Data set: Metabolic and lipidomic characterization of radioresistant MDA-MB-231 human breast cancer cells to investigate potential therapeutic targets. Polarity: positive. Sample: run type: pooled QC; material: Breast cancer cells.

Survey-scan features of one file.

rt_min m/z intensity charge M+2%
1.19 1012.4 9.4e4 - -
1.19 801.2 7.2e4 - -
1.19 801.8 5.7e4 - -
1.19 819.8 3.9e4 - -
1.20 720.5 4.2e4 - -
1.20 594.9 4.0e4 - -
1.20 1013.7 3.9e4 1 -
1.20 786.9 1.3e5 - -
1.20 761.2 4.6e4 - -
1.20 1011.3 1.2e5 1 -
1.21 802.0 6.1e4 - -
1.21 1009.4 3.9e4 - -
1.21 803.0 9.0e4 - -
1.22 787.4 1.2e5 - -
1.22 761.4 5.5e4 - -
1.22 611.0 3.7e4 - -
1.22 818.8 6.5e4 - -
1.22 801.4 7.5e4 - -
1.22 1010.5 4.4e4 - -
1.22 563.4 3.9e4 - -
1.22 788.0 8.3e4 - -
1.22 800.3 4.5e4 - -
1.22 732.7 4.2e4 - -
1.23 760.6 1.1e5 - -
1.23 802.3 6.5e4 - -
1.23 758.6 4.0e4 - -
1.23 507.7 5.9e4 - -
1.23 804.0 6.4e4 - -
1.23 732.5 5.7e4 - -
1.24 801.8 5.6e4 - -
1.24 720.4 5.1e4 - -
1.24 563.2 4.6e4 - -
1.24 786.6 1.2e5 - -
1.24 507.6 6.1e4 - -
1.24 578.4 3.8e4 - -
1.25 787.1 1.2e5 - -
1.25 800.8 6.4e4 - -
1.25 761.4 6.0e4 - -
1.25 1013.3 5.8e4 - -
1.25 803.9 5.2e4 - -
1.25 720.1 3.7e4 - -
1.25 788.2 7.3e4 - -
1.25 819.0 5.9e4 - -
1.25 594.7 4.7e4 - -
1.26 802.5 7.3e4 - -
1.27 1011.4 1.2e5 - -
1.27 758.6 4.2e4 - -
1.27 506.6 1.4e5 - -
1.27 578.4 4.7e4 - -
1.28 1010.7 5.6e4 - -
1.28 1012.8 5.1e4 - -
1.28 819.1 5.0e4 1 -
1.28 594.4 4.1e4 - -
1.28 610.8 4.6e4 - -
1.28 788.5 5.1e4 - -
1.28 804.5 3.8e4 - -
1.28 578.8 4.1e4 - -
1.29 595.0 4.3e4 - -
1.29 786.0 5.2e4 - -
1.29 563.2 4.9e4 - -
1.30 720.6 3.8e4 - -
1.30 1011.1 1.1e5 - -
1.31 788.4 6.8e4 - -
1.31 761.4 5.6e4 - -
1.31 803.4 8.9e4 - -
1.32 784.7 4.0e4 - -
1.32 820.3 4.0e4 - -
1.33 594.6 4.5e4 - -
1.33 720.4 4.5e4 - -
1.33 816.9 3.8e4 - -
1.33 787.2 1.2e5 - -
1.33 801.3 6.1e4 - -
1.33 819.1 5.7e4 - -
1.34 1010.2 3.9e4 - -
1.34 1012.9 7.0e4 - -
1.34 786.0 5.6e4 - -
1.34 1010.4 4.4e4 - -
1.34 758.5 3.8e4 - -
1.34 787.1 1.2e5 - -
1.35 786.6 1.1e5 - -
1.35 784.9 3.8e4 - -
1.35 788.3 7.8e4 - -
1.35 760.6 9.8e4 - -
1.35 800.7 6.3e4 1 -
1.35 610.8 4.2e4 - -
1.36 802.6 8.3e4 - -
1.36 818.6 6.0e4 - -
1.36 819.2 5.6e4 - -
1.36 788.0 9.2e4 1 -
1.36 507.6 6.2e4 - -
1.36 563.4 4.1e4 - -
1.36 786.7 1.2e5 - -
1.36 732.6 5.4e4 - -
1.36 761.8 4.6e4 - -
1.37 761.6 5.0e4 - -
1.37 819.9 4.5e4 - -
1.38 506.6 1.4e5 - -
1.38 594.9 4.1e4 - -
1.38 1013.7 4.1e4 - -
1.38 803.1 9.8e4 - -
